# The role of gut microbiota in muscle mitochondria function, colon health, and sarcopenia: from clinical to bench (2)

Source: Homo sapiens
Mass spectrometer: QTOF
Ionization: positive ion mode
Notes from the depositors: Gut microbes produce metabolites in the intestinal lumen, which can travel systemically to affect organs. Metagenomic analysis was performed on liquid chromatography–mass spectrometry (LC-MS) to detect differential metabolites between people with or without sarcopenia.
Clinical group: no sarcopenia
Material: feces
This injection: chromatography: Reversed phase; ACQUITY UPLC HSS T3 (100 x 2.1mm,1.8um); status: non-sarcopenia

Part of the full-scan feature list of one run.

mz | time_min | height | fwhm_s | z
274.107 | 3.07 | 4.8e2 | 7 | -
247.165 | 3.07 | 3.5e2 | 6 | -
324.192 | 3.07 | 2.8e2 | 3 | -
443.132 | 3.07 | 2.8e2 | 2 | -
214.086 | 3.08 | 7.1e2 | 3 | -
168.033 | 3.08 | 6.8e2 | 3 | -
187.028 | 3.08 | 6.0e2 | 3 | -
201.992 | 3.08 | 4.9e2 | 2 | -
275.139 | 3.08 | 3.6e2 | 2 | -
70.958 | 3.08 | 3.5e2 | 16 | -
243.018 | 3.09 | 4.6e2 | 2 | -
284.996 | 3.09 | 4.1e2 | 2 | -
327.171 | 3.09 | 3.3e2 | 2 | -
359.160 | 3.09 | 2.9e2 | 2 | -
297.132 | 3.10 | 3.7e2 | 4 | -
273.123 | 3.11 | 6.7e2 | 4 | -
120.081 | 3.11 | 4.8e2 | 2 | -
226.110 | 3.11 | 3.2e2 | 7 | -
136.931 | 3.11 | 2.5e2 | 5 | -
199.092 | 3.12 | 3.8e2 | 3 | -
183.098 | 3.12 | 8.5e2 | 12 | -
330.239 | 3.12 | 6.2e2 | 6 | -
360.191 | 3.12 | 3.0e2 | 4 | -
307.201 | 3.13 | 4.8e2 | 3 | -
287.207 | 3.13 | 4.5e2 | 3 | -
141.091 | 3.13 | 4.0e2 | 21 | -
159.992 | 3.13 | 3.9e2 | 45 | -
100.076 | 3.14 | 6.1e2 | 7 | -
274.202 | 3.14 | 4.5e2 | 3 | -
295.162 | 3.14 | 4.1e2 | 6 | -
169.122 | 3.14 | 4.0e2 | 11 | -
354.239 | 3.14 | 3.2e2 | 5 | -
99.044 | 3.15 | 8.4e2 | 22 | -
302.150 | 3.15 | 6.2e2 | 5 | -
223.094 | 3.15 | 5.6e2 | 21 | -
137.096 | 3.15 | 4.1e2 | 14 | -
307.117 | 3.15 | 3.0e2 | 2 | -
307.165 | 3.16 | 9.3e2 | 14 | -
313.155 | 3.16 | 9.0e2 | 3 | -
283.145 | 3.16 | 5.8e2 | 3 | -
280.155 | 3.17 | 4.7e2 | 6 | -
377.145 | 3.17 | 4.3e2 | 2 | -
268.123 | 3.17 | 2.6e2 | 2 | -
239.126 | 3.17 | 4.2e2 | 8 | -
174.113 | 3.17 | 4.0e2 | 5 | -
125.025 | 3.17 | 3.3e2 | 11 | -
177.948 | 3.17 | 3.1e2 | 7 | -
265.105 | 3.18 | 9.8e2 | 19 | -
230.118 | 3.18 | 5.8e2 | 4 | -
266.175 | 3.18 | 5.4e2 | 3 | -
311.146 | 3.18 | 4.4e2 | 22 | -
310.183 | 3.18 | 3.5e2 | 5 | -
286.249 | 3.19 | 8.4e2 | 3 | -
211.133 | 3.19 | 6.7e2 | 13 | -
109.064 | 3.19 | 5.9e2 | 23 | -
171.101 | 3.19 | 5.3e2 | 26 | -
275.102 | 3.19 | 4.3e2 | 5 | -
199.088 | 3.19 | 4.2e2 | 5 | -
342.170 | 3.19 | 3.8e2 | 3 | -
232.003 | 3.19 | 3.3e2 | 11 | -
137.061 | 3.19 | 2.9e2 | 2 | -
235.095 | 3.19 | 2.9e2 | 8 | -
157.974 | 3.20 | 4.3e2 | 30 | -
267.121 | 3.21 | 9.4e2 | 11 | -
315.134 | 3.21 | 8.9e2 | 3 | -
223.124 | 3.21 | 6.6e2 | 3 | -
275.139 | 3.21 | 5.4e2 | 3 | -
287.233 | 3.21 | 4.9e2 | 4 | -
327.138 | 3.21 | 4.0e2 | 17 | -
123.081 | 3.21 | 3.4e2 | 10 | -
156.101 | 3.21 | 3.0e2 | 2 | -
207.101 | 3.22 | 1.0e3 | 18 | -
169.079 | 3.22 | 8.2e2 | 5 | -
262.119 | 3.22 | 7.6e2 | 3 | -
340.259 | 3.22 | 5.7e2 | 5 | -
215.126 | 3.22 | 5.2e2 | 16 | -
251.126 | 3.22 | 4.9e2 | 15 | -
144.081 | 3.22 | 4.5e2 | 6 | -
380.135 | 3.22 | 3.5e2 | 2 | -
269.136 | 3.22 | 6.0e2 | 12 | -
113.060 | 3.22 | 5.4e2 | 20 | -
307.116 | 3.22 | 3.1e2 | 5 | -
130.159 | 3.22 | 3.0e2 | 10 | -
93.070 | 3.23 | 4.1e2 | 21 | -
79.055 | 3.23 | 3.7e2 | 20 | -
453.209 | 3.24 | 1.0e3 | 2 | -
415.253 | 3.24 | 6.9e2 | 2 | -
87.044 | 3.24 | 5.9e2 | 14 | -
91.055 | 3.24 | 3.7e2 | 19 | -
451.214 | 3.24 | 3.5e2 | 2 | -
281.137 | 3.24 | 3.1e2 | 6 | -
269.174 | 3.25 | 1.3e3 | 3 | -
225.111 | 3.25 | 1.1e3 | 14 | -
283.111 | 3.25 | 7.4e2 | 3 | -
167.106 | 3.26 | 1.3e3 | 18 | -
253.143 | 3.26 | 5.1e2 | 16 | -
477.294 | 3.26 | 4.2e2 | 2 | -
127.075 | 3.26 | 4.0e2 | 24 | -
241.099 | 3.26 | 3.7e2 | 4 | -
182.081 | 3.26 | 3.5e2 | 2 | -
